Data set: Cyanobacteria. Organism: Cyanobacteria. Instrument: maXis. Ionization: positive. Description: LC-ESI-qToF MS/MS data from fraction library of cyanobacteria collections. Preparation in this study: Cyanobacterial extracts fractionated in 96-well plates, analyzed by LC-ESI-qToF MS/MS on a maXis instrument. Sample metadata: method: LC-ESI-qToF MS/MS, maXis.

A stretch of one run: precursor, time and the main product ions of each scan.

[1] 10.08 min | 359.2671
107.086 [0.40] 109.099 [0.40] 120.092 [0.49] 131.086 [0.71]
132.087 [0.40] 135.128 [0.50] 155.088 [0.36] 157.100 [0.43]
158.968 [0.57] 159.120 [0.73] 175.146 [1.00] 176.121 [0.39]
188.162 [0.37] 197.139 [0.42] 203.180 [0.55] 217.195 [0.39]
299.234 [0.39] 313.254 [0.54]

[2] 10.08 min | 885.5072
413.266 [0.36] 414.267 [0.08] 495.300 [1.00] 496.303 [0.26]
497.305 [0.07] 498.905 [0.02] 591.258 [0.03] 592.263 [0.02]
609.266 [0.03]

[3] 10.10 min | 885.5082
301.146 [0.03] 413.266 [0.30] 414.267 [0.10] 415.275 [0.02]
473.105 [0.02] 495.301 [1.00] 496.305 [0.34] 497.307 [0.08]
531.244 [0.03] 559.237 [0.02] 591.261 [0.09] 609.270 [0.02]
610.280 [0.02]

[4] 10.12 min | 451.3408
189.017 [0.03] 301.139 [0.03] 413.268 [1.00] 414.271 [0.20]

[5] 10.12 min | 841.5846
189.012 [0.07] 226.951 [0.25] 301.145 [0.08] 362.926 [0.08]
413.265 [1.00] 414.271 [0.50] 430.916 [0.09] 451.374 [0.63]
452.377 [0.13] 452.505 [0.09] 453.267 [0.07] 453.333 [0.07]
453.377 [0.15] 455.215 [0.08] 455.285 [0.12] 456.307 [0.07]
499.891 [0.07] 702.856 [0.07]

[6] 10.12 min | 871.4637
226.952 [0.17] 243.938 [0.08] 308.896 [0.08] 315.105 [0.07]
362.929 [0.08] 413.266 [1.00] 414.272 [0.32] 415.272 [0.16]
480.549 [0.59] 481.251 [0.09] 481.362 [0.08] 481.555 [0.19]
483.304 [0.11] 483.353 [0.06] 532.886 [0.06] 599.853 [0.06]
867.625 [0.08] 869.588 [0.07]

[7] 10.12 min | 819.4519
158.965 [0.08] 177.110 [0.04] 200.960 [0.04] 226.948 [0.04]
243.954 [0.05] 294.937 [0.06] 413.263 [0.15] 427.880 [0.05]
429.241 [1.00] 430.241 [0.51] 431.168 [0.08] 431.246 [0.33]
431.918 [0.06] 432.202 [0.06] 432.940 [0.04] 815.504 [0.04]
816.513 [0.04] 817.500 [0.04]

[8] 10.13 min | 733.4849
223.129 [0.39] 226.949 [0.62] 256.972 [0.42] 338.300 [0.36]
341.292 [0.34] 343.162 [0.38] 343.226 [0.69] 345.241 [1.00]
346.245 [0.40] 383.679 [0.38] 399.215 [0.35] 407.213 [0.42]
414.308 [0.35] 430.920 [0.74] 519.397 [0.36] 531.312 [0.41]
698.452 [0.36] 699.482 [0.42]

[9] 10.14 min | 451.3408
107.971 [0.05] 163.091 [0.06] 186.083 [0.05] 189.016 [0.05]
298.179 [0.06] 301.150 [0.05] 307.275 [0.05] 321.287 [0.06]
375.288 [0.09] 409.356 [0.06] 412.991 [0.05] 413.267 [1.00]
414.030 [0.06] 414.269 [0.09] 448.418 [0.05] 449.212 [0.05]
449.294 [0.06] 449.413 [0.05]

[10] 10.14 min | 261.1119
105.072 [0.74] 112.093 [0.82] 119.085 [0.73] 121.097 [0.81]
159.121 [0.65] 163.145 [0.74] 169.163 [0.82] 175.149 [0.68]
179.144 [0.66] 179.176 [0.66] 205.130 [0.69] 205.198 [0.76]
208.138 [0.65] 217.193 [0.69] 218.897 [0.81] 241.184 [1.00]
245.223 [0.63] 259.152 [0.68]

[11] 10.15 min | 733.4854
216.935 [0.68] 226.954 [1.00] 264.127 [0.58] 266.951 [0.58]
270.078 [0.55] 306.899 [0.55] 337.141 [0.56] 345.239 [0.96]
427.287 [0.85] 429.268 [0.54] 430.921 [0.82] 461.065 [0.59]
534.090 [0.59] 596.915 [0.55] 667.460 [0.56] 705.679 [0.60]
729.582 [0.68] 731.345 [0.94]

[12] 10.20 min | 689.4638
163.076 [0.55] 226.956 [0.56] 239.155 [0.44] 265.964 [0.45]
281.248 [0.47] 313.983 [0.50] 319.197 [0.47] 398.273 [0.47]
406.956 [0.61] 430.917 [0.70] 430.980 [0.54] 472.818 [0.46]
488.881 [0.64] 497.243 [0.50] 686.449 [0.85] 687.356 [0.76]
687.489 [1.00] 687.552 [0.65]

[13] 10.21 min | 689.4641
134.998 [0.50] 155.084 [0.60] 158.966 [0.52] 216.925 [0.51]
226.953 [0.94] 257.269 [0.59] 262.897 [0.50] 281.028 [0.69]
293.207 [0.54] 298.240 [0.55] 329.242 [0.57] 352.841 [0.51]
382.293 [0.56] 566.878 [0.54] 621.847 [0.50] 687.004 [1.00]
687.492 [0.66] 687.564 [0.69]

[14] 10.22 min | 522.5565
165.125 [0.47] 165.161 [0.37] 184.889 [0.42] 207.103 [0.41]
226.952 [1.00] 270.332 [0.40] 320.864 [0.46] 385.919 [0.37]
399.290 [0.41] 413.269 [0.41] 453.203 [0.38] 455.264 [0.49]
455.302 [0.52] 469.385 [0.43] 481.287 [0.37] 485.109 [0.38]
507.387 [0.49] 520.322 [0.43]

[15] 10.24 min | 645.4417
150.122 [0.35] 185.140 [0.45] 226.952 [0.42] 244.146 [0.36]
257.100 [1.00] 284.302 [0.61] 333.214 [0.35] 335.152 [0.34]
363.944 [0.49] 387.374 [0.34] 456.853 [0.34] 604.267 [0.34]
629.541 [0.39] 632.900 [0.35] 642.500 [0.34] 642.915 [0.34]
643.380 [0.34] 643.447 [0.40]

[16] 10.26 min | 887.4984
149.059 [0.14] 226.955 [0.15] 460.217 [0.14] 477.229 [0.16]
485.244 [0.15] 521.259 [0.17] 531.237 [0.48] 533.253 [0.15]
548.240 [0.23] 549.250 [0.42] 550.244 [0.21] 559.234 [0.31]
591.257 [1.00] 592.264 [0.55] 593.264 [0.15] 608.258 [0.33]
609.270 [0.73] 610.273 [0.40]

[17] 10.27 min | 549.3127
149.057 [0.11] 158.969 [0.10] 159.117 [0.11] 166.085 [0.09]
211.250 [0.11] 271.060 [0.10] 275.160 [0.11] 276.157 [0.11]
339.197 [1.00] 340.192 [0.17] 362.231 [0.10] 367.226 [0.09]
403.284 [0.10] 413.909 [0.11] 481.246 [0.10] 496.552 [0.10]
546.388 [0.17] 546.500 [0.14]

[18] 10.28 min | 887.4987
158.963 [0.16] 226.953 [0.15] 362.926 [0.13] 498.911 [0.13]
531.234 [0.31] 532.244 [0.17] 533.254 [0.21] 549.249 [0.25]
559.236 [0.48] 560.228 [0.15] 591.256 [1.00] 592.262 [0.51]
593.267 [0.21] 608.268 [0.14] 609.269 [0.81] 610.274 [0.33]
611.279 [0.18] 870.555 [0.17]

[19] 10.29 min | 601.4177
128.951 [0.69] 133.105 [0.74] 158.966 [0.69] 191.108 [0.69]
270.254 [0.75] 275.159 [1.00] 321.248 [0.86] 333.948 [0.80]
345.237 [0.69] 349.285 [0.83] 359.151 [0.66] 468.299 [0.77]
487.325 [0.69] 545.428 [0.72] 553.440 [0.80] 557.416 [0.92]
598.380 [0.85] 598.873 [0.89]

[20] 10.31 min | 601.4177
135.006 [0.72] 158.964 [0.68] 184.888 [0.65] 205.155 [0.63]
219.141 [0.68] 226.950 [0.78] 254.142 [0.72] 275.154 [0.72]
294.940 [0.70] 310.211 [0.93] 353.095 [0.65] 376.090 [0.62]
473.302 [0.87] 485.850 [1.00] 565.406 [0.66] 598.602 [0.78]
599.326 [0.70] 599.408 [0.70]

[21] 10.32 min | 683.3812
159.066 [0.41] 189.086 [0.37] 191.069 [0.45] 216.920 [0.41]
226.959 [0.48] 243.128 [0.47] 311.304 [0.57] 315.232 [0.46]
330.246 [0.46] 330.912 [0.37] 355.102 [0.38] 362.917 [0.37]
369.254 [0.41] 503.893 [0.41] 668.004 [0.42] 676.956 [0.38]
680.482 [0.40] 681.453 [1.00]

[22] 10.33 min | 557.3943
117.093 [0.55] 163.076 [0.49] 217.128 [0.55] 276.153 [0.50]
283.324 [0.59] 336.925 [0.52] 365.110 [0.49] 368.268 [0.49]
401.009 [0.65] 420.879 [0.54] 423.115 [0.55] 423.925 [0.63]
492.883 [0.70] 514.366 [0.66] 554.371 [1.00] 554.866 [0.51]
555.348 [0.85] 555.380 [0.56]

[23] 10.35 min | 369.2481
177.163 [0.58] 214.017 [0.55] 232.986 [0.60] 281.875 [0.52]
294.209 [0.45] 299.185 [0.54] 301.209 [0.58] 302.204 [0.60]
303.187 [0.51] 323.065 [0.64] 326.194 [0.54] 328.119 [0.46]
330.238 [0.46] 353.233 [0.52] 367.198 [0.60] 367.227 [1.00]
367.269 [0.50] 367.401 [0.50]

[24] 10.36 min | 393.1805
107.965 [0.29] 122.031 [0.36] 149.027 [1.00] 158.963 [0.25]
165.125 [0.31] 172.115 [0.30] 226.952 [0.31] 227.219 [0.24]
238.924 [0.27] 268.272 [0.29] 329.205 [0.35] 345.986 [0.24]
390.273 [0.25] 391.222 [0.28] 391.267 [0.22] 391.327 [0.31]

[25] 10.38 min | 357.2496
119.071 [0.68] 129.990 [0.63] 147.059 [0.73] 150.102 [0.92]
178.104 [0.65] 195.831 [0.73] 210.154 [0.75] 219.096 [0.65]
221.142 [0.92] 267.272 [0.98] 299.209 [0.71] 311.168 [0.67]
324.751 [0.86] 339.346 [0.68] 343.253 [0.68] 355.187 [0.73]
355.245 [1.00] 355.335 [0.70]

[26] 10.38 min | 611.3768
158.086 [0.43] 158.969 [0.58] 200.960 [1.00] 222.084 [0.44]
224.092 [0.53] 226.953 [0.50] 231.200 [0.48] 247.164 [0.45]
282.312 [0.45] 357.132 [0.46] 405.082 [0.44] 472.981 [0.49]
568.811 [0.51] 569.418 [0.54] 586.657 [0.48] 608.935 [0.59]
609.322 [0.54] 609.435 [0.95]

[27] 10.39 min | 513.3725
149.027 [0.15] 155.086 [0.18] 172.117 [0.24] 207.080 [0.16]
226.950 [0.20] 242.885 [0.15] 242.929 [0.27] 243.941 [0.24]
304.296 [0.18] 310.884 [0.15] 445.253 [0.15] 470.302 [0.17]
473.122 [0.24] 475.095 [0.17] 510.563 [1.00] 510.840 [0.34]
511.090 [0.20] 511.569 [0.47]

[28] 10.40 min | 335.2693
95.084 [0.36] 109.102 [0.90] 123.115 [0.41] 135.116 [0.41]
137.129 [0.33] 163.114 [0.37] 165.127 [0.38] 187.151 [0.41]
193.156 [0.33] 211.168 [0.47] 229.196 [0.35] 251.196 [0.38]
262.264 [0.38] 265.209 [0.37] 271.242 [0.68] 289.252 [1.00]
293.244 [0.51] 333.147 [0.35]

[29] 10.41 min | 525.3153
203.105 [0.29] 204.104 [0.05] 205.113 [0.04] 234.157 [0.05]
273.180 [0.10] 274.185 [0.06] 275.158 [0.07] 276.168 [0.07]
315.192 [1.00] 316.198 [0.13] 317.195 [0.05] 343.224 [0.12]
344.233 [0.12] 345.240 [0.18] 361.235 [0.10] 522.596 [0.32]
523.358 [0.06] 523.598 [0.17]

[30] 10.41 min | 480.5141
148.088 [0.55] 171.050 [0.63] 175.074 [0.49] 199.147 [0.54]
208.948 [0.58] 228.275 [0.58] 235.128 [0.63] 270.302 [0.49]
391.224 [0.62] 394.228 [0.55] 401.297 [0.78] 402.320 [0.54]
416.465 [0.55] 432.304 [0.86] 441.295 [1.00] 441.968 [0.54]
443.342 [0.74] 477.270 [0.52]

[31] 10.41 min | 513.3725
158.066 [0.18] 173.121 [0.18] 177.112 [0.18] 203.077 [0.18]
226.949 [0.27] 242.924 [0.20] 243.942 [0.22] 243.954 [0.37]
254.280 [0.21] 294.940 [0.18] 425.191 [0.17] 446.753 [0.18]
469.323 [0.24] 471.103 [0.24] 510.490 [0.21] 510.558 [1.00]
511.564 [0.33] 511.769 [0.18]

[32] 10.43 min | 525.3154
203.104 [0.36] 221.115 [0.06] 233.155 [0.05] 273.182 [0.06]
275.161 [0.31] 276.169 [0.09] 287.198 [0.04] 315.193 [1.00]
316.196 [0.19] 317.201 [0.04] 343.220 [0.10] 344.228 [0.12]
345.238 [0.22] 346.247 [0.10] 361.234 [0.12] 522.597 [0.37]
523.361 [0.05] 523.601 [0.24]

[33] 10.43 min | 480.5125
171.049 [0.28] 201.151 [0.32] 226.955 [0.27] 230.191 [0.31]
254.290 [0.57] 270.309 [0.31] 295.340 [0.26] 343.176 [0.27]
373.271 [0.33] 401.309 [0.31] 415.273 [0.33] 432.083 [0.31]
432.165 [0.35] 441.299 [1.00] 442.308 [0.50] 443.350 [0.51]
478.170 [0.27] 478.344 [0.55]

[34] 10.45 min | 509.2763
188.110 [0.34] 226.955 [0.80] 228.953 [0.60] 254.278 [0.28]
256.265 [0.54] 265.163 [0.29] 282.313 [0.44] 371.156 [0.35]
441.295 [0.44] 442.294 [0.69] 469.294 [0.28] 469.363 [0.28]
469.449 [0.28] 471.105 [0.63] 472.104 [0.28] 474.311 [0.28]
507.186 [0.31] 507.321 [1.00]

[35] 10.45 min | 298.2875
97.064 [0.27] 121.098 [0.35] 123.115 [0.25] 125.130 [0.27]
135.109 [0.27] 178.166 [0.25] 179.197 [0.28] 196.174 [0.28]
233.229 [0.87] 234.229 [0.60] 235.242 [0.25] 237.196 [0.27]
251.234 [1.00] 252.238 [0.28] 252.881 [0.28] 257.256 [0.30]
267.286 [0.25] 296.182 [0.25]

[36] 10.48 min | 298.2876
111.111 [0.71] 121.100 [0.64] 123.119 [0.72] 133.978 [0.80]
177.161 [0.62] 184.889 [0.87] 201.860 [0.55] 231.949 [0.59]
232.982 [1.00] 233.228 [0.57] 239.133 [0.64] 252.242 [0.64]
253.866 [0.68] 258.317 [0.68] 268.827 [0.72] 296.207 [0.58]
296.268 [0.71] 296.302 [0.74]

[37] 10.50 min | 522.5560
203.105 [1.00] 234.158 [0.20] 235.130 [0.65] 236.137 [0.26]
270.308 [0.17] 275.163 [0.43] 276.168 [0.28] 289.919 [0.13]
315.190 [0.37] 343.226 [0.17] 345.241 [0.21] 353.247 [0.16]
361.237 [0.18] 441.296 [0.14] 488.859 [0.14] 503.381 [0.19]
519.389 [0.13] 520.328 [0.15]

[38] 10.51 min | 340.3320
133.100 [0.61] 133.987 [0.51] 134.022 [0.46] 240.233 [0.49]
321.259 [0.48] 326.177 [1.00] 338.343 [0.60]

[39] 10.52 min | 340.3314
133.983 [0.44] 135.005 [0.62] 145.049 [0.44] 161.133 [0.41]
172.139 [0.59] 223.126 [0.48] 243.097 [0.49] 243.221 [0.42]
282.280 [0.50] 301.137 [0.45] 326.180 [1.00] 338.120 [0.40]
338.146 [0.55]

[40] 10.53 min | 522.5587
107.967 [0.36] 108.085 [0.23] 133.082 [0.24] 159.976 [0.27]
166.152 [0.21] 173.085 [0.21] 203.103 [0.72] 204.104 [0.25]
235.131 [0.89] 252.881 [0.23] 255.116 [0.21] 315.198 [0.58]
345.245 [0.29] 353.222 [0.23] 386.361 [0.27] 483.244 [0.21]
503.381 [1.00] 520.826 [0.26]

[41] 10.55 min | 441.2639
156.144 [0.46] 167.143 [0.51] 184.888 [0.41] 189.015 [0.46]
202.053 [0.48] 222.236 [0.52] 264.969 [0.46] 315.158 [0.97]
362.362 [0.44] 371.164 [0.63] 373.403 [0.43] 401.273 [0.61]
408.270 [0.49] 409.505 [0.43] 434.992 [0.54] 438.499 [0.93]
439.284 [1.00] 439.507 [0.43]

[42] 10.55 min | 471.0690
116.052 [0.19] 129.988 [0.20] 130.165 [0.18] 134.020 [0.21]
138.151 [0.25] 172.115 [0.52] 254.269 [0.22] 268.015 [0.34]
270.982 [0.22] 283.264 [0.19] 295.020 [0.20] 337.129 [0.19]
403.292 [0.20] 405.256 [0.21] 427.279 [0.31] 428.281 [0.22]
469.274 [0.44] 469.386 [1.00]

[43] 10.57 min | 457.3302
136.124 [0.24] 144.083 [0.22] 150.140 [0.25] 156.142 [0.22]
173.125 [0.23] 231.171 [0.19] 233.151 [0.20] 247.961 [0.21]
267.176 [0.19] 289.160 [0.22] 320.878 [0.25] 388.194 [0.21]
413.275 [0.23] 414.286 [0.26] 451.753 [0.19] 454.305 [0.18]
455.274 [0.58] 455.315 [1.00]

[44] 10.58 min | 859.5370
105.074 [0.04] 158.965 [0.04] 226.951 [0.16] 315.154 [0.06]
362.922 [0.03] 430.917 [0.03] 439.285 [0.03] 441.299 [1.00]
441.410 [0.03] 442.201 [0.04] 442.303 [0.30] 442.523 [0.03]
443.307 [0.09] 473.100 [0.03] 569.270 [0.04] 575.810 [0.04]
634.890 [0.03] 859.540 [0.09]

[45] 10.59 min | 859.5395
226.952 [0.02] 265.970 [0.02] 430.912 [0.02] 431.920 [0.02]
440.283 [0.02] 441.298 [1.00] 442.301 [0.24] 443.299 [0.11]
859.536 [0.04]

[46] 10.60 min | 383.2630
175.953 [0.37] 177.057 [0.44] 182.888 [0.35] 227.945 [0.33]
232.980 [0.54] 236.030 [0.35] 256.153 [0.39] 273.028 [0.38]
294.322 [0.38] 312.265 [0.38] 313.060 [0.34] 313.208 [0.37]
315.094 [0.31] 317.944 [0.34] 340.873 [0.41] 381.207 [0.32]
381.291 [1.00] 381.383 [0.34]

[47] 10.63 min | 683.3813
158.962 [0.29] 159.036 [0.33] 226.957 [1.00] 228.131 [0.36]
234.163 [0.33] 243.168 [0.35] 263.126 [0.37] 265.136 [0.32]
275.166 [0.30] 389.177 [0.35] 390.218 [0.30] 409.129 [0.30]
447.894 [0.30] 531.379 [0.30] 613.365 [0.29] 680.445 [0.30]
680.765 [0.37] 681.470 [0.33]

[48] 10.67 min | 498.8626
158.965 [0.20] 172.120 [0.08] 184.885 [0.13] 203.102 [0.15]
226.952 [1.00] 227.951 [0.08] 249.147 [0.10] 294.935 [0.27]
321.233 [0.09] 351.198 [0.09] 362.929 [0.23] 389.264 [0.28]
390.265 [0.14] 441.299 [0.20] 455.111 [0.10] 455.316 [0.10]
495.532 [0.10] 497.326 [0.14]

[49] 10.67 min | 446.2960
135.118 [0.25] 141.017 [0.19] 158.966 [0.18] 161.133 [0.18]
226.952 [0.23] 243.945 [0.18] 264.929 [0.20] 288.248 [0.18]
289.093 [0.19] 292.955 [0.19] 293.172 [0.86] 294.186 [0.18]
311.126 [0.18] 381.301 [0.21] 405.287 [0.23] 441.927 [0.22]
443.304 [1.00] 444.305 [0.27]

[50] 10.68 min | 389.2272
129.985 [0.59] 133.086 [0.84] 149.021 [1.00] 167.063 [0.83]
172.011 [0.60] 217.163 [0.63] 257.074 [0.57] 260.111 [0.56]
290.142 [0.68] 312.736 [0.57] 331.183 [0.57] 333.210 [0.69]
346.207 [0.79] 347.204 [0.89] 349.046 [0.55] 370.321 [0.67]
374.236 [0.60] 387.177 [0.96]

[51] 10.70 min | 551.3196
132.085 [0.29] 150.125 [0.25] 174.016 [0.23] 203.107 [0.48]
215.107 [0.23] 275.156 [0.53] 276.147 [0.24] 299.161 [1.00]
342.217 [0.29] 362.928 [0.41] 372.260 [0.23] 381.154 [0.29]
438.788 [0.27] 464.516 [0.30] 482.270 [0.23] 485.956 [0.23]
548.448 [0.24] 548.849 [0.26]

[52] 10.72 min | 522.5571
108.079 [0.27] 165.124 [0.41] 228.237 [0.28] 232.980 [0.25]
253.049 [0.56] 270.309 [0.32] 274.898 [0.26] 277.033 [0.27]
284.299 [0.27] 343.228 [0.36] 388.850 [0.27] 441.295 [1.00]
442.307 [0.28] 446.326 [0.25] 457.369 [0.33] 485.793 [0.25]
488.841 [0.33] 519.283 [0.32]

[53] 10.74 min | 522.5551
130.162 [0.41] 165.131 [0.38] 244.053 [0.35] 258.109 [0.41]
270.320 [0.35] 287.144 [0.36] 301.216 [0.38] 359.875 [0.38]
380.230 [0.36] 383.874 [0.35] 441.286 [1.00] 442.321 [0.49]
443.317 [0.35] 456.287 [0.35] 457.308 [0.37] 477.310 [0.57]
520.337 [0.35] 520.581 [0.41]

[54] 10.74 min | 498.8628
158.963 [0.22] 175.009 [0.11] 193.032 [0.11] 197.080 [0.12]
203.105 [0.31] 226.950 [1.00] 226.985 [0.12] 235.130 [0.22]
262.252 [0.10] 265.960 [0.13] 280.961 [0.10] 294.941 [0.29]
295.036 [0.11] 362.923 [0.42] 456.315 [0.12] 458.329 [0.11]
495.578 [0.12] 497.305 [0.15]

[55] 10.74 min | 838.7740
158.961 [0.13] 200.954 [0.20] 226.953 [1.00] 227.952 [0.11]
288.927 [0.12] 291.194 [0.11] 294.943 [0.15] 315.182 [0.11]
336.925 [0.11] 341.211 [0.10] 362.928 [0.21] 430.907 [0.20]
443.317 [0.12] 469.919 [0.10] 566.885 [0.19] 634.873 [0.16]
702.861 [0.17] 770.857 [0.11]

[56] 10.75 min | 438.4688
95.086 [0.51] 124.081 [0.47] 146.110 [0.63] 161.014 [0.49]
226.946 [0.56] 239.139 [0.52] 249.020 [0.59] 264.027 [0.57]
271.321 [0.48] 315.157 [0.90] 316.158 [0.68] 371.160 [0.69]
372.163 [0.70] 377.032 [0.49] 396.302 [0.49] 423.364 [0.52]
436.213 [1.00] 436.266 [0.53]

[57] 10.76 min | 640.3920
158.971 [0.80] 161.135 [0.52] 165.127 [0.39] 176.116 [0.46]
205.092 [0.47] 226.950 [0.98] 228.964 [0.38] 255.230 [0.40]
301.181 [0.42] 430.909 [0.40] 471.103 [0.70] 501.359 [0.40]
520.589 [0.38] 569.313 [0.46] 570.333 [0.40] 612.082 [0.40]
637.957 [1.00] 638.466 [0.47]

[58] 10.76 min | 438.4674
179.117 [0.45] 195.122 [0.45] 214.253 [0.37] 226.950 [0.50]
301.164 [0.46] 311.046 [0.52] 315.155 [0.47] 324.121 [0.52]
329.169 [0.61] 333.173 [0.53] 339.288 [0.46] 341.189 [0.40]
352.911 [0.40] 357.143 [0.41] 371.162 [1.00] 373.263 [0.50]
421.315 [0.51] 436.382 [0.38]

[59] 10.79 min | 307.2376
106.948 [0.02] 147.122 [0.03] 149.022 [0.02] 158.963 [0.02]
177.123 [0.03] 200.232 [0.03] 226.945 [0.03] 237.012 [0.03]
261.141 [0.03] 291.149 [0.02] 303.169 [0.02] 305.099 [0.02]
305.161 [1.00] 305.267 [0.03] 305.300 [0.05]

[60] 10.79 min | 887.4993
226.949 [0.32] 270.981 [0.11] 430.915 [0.20] 441.295 [0.15]
498.906 [0.10] 515.889 [0.11] 516.240 [0.12] 531.239 [0.36]
548.232 [0.17] 549.241 [0.11] 550.247 [0.18] 559.224 [0.31]
591.260 [1.00] 592.267 [0.49] 608.263 [0.16] 609.266 [0.64]
610.270 [0.17] 870.541 [0.14]
